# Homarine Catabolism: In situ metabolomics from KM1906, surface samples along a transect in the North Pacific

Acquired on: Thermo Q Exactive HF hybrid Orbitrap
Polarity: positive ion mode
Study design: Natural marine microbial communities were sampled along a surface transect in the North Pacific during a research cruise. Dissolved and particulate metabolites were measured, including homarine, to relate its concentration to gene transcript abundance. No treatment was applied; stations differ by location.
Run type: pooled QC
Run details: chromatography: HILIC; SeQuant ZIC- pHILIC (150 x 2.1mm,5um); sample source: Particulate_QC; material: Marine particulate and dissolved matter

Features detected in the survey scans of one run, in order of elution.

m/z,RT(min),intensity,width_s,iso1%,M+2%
127.025,12.52,4.1e4,17,-,-
240.142,12.52,3.0e4,44,-,-
235.093,12.52,3.0e4,10,-,-
277.053,12.54,3.4e4,18,-,-
415.982,12.54,3.0e4,8,-,-
83.039,12.55,3.2e4,16,-,-
211.097,12.55,3.0e4,26,-,-
251.985,12.57,4.7e4,15,-,-
170.012,12.57,4.4e4,17,-,-
134.999,12.57,3.3e4,10,-,-
684.256,12.58,1.4e5,28,-,-
277.140,12.58,8.0e4,14,-,-
227.260,12.58,4.6e4,24,-,-
140.067,12.58,3.8e4,27,-,-
394.007,12.58,3.4e4,17,-,-
439.144,12.60,1.1e5,11,23,-
112.051,12.60,8.8e4,11,-,-
151.097,12.60,3.0e4,17,-,-
165.064,12.61,1.0e5,65,-,-
98.985,12.63,1.5e5,34,-,-
201.035,12.63,1.3e5,31,-,-
417.159,12.63,8.9e4,15,-,-
255.107,12.63,5.8e4,10,-,-
173.031,12.64,1.2e5,19,-,-
173.021,12.64,1.1e5,30,-,-
175.083,12.64,3.9e4,10,-,-
105.034,12.64,3.6e4,52,-,-
462.218,12.64,3.4e4,12,-,-
101.028,12.66,5.3e4,17,-,-
77.039,12.66,5.1e4,41,-,-
439.129,12.66,5.0e4,10,-,-
846.309,12.66,4.6e4,29,-,-
95.024,12.67,1.1e5,99,-,-
256.264,12.67,6.2e4,36,-,-
95.050,12.70,1.0e5,6,-,-
234.145,12.72,5.1e4,15,-,-
370.991,12.72,4.1e4,15,-,-
397.972,12.72,4.1e4,56,-,-
164.136,12.72,3.2e4,14,-,-
89.060,12.72,3.1e4,31,-,-
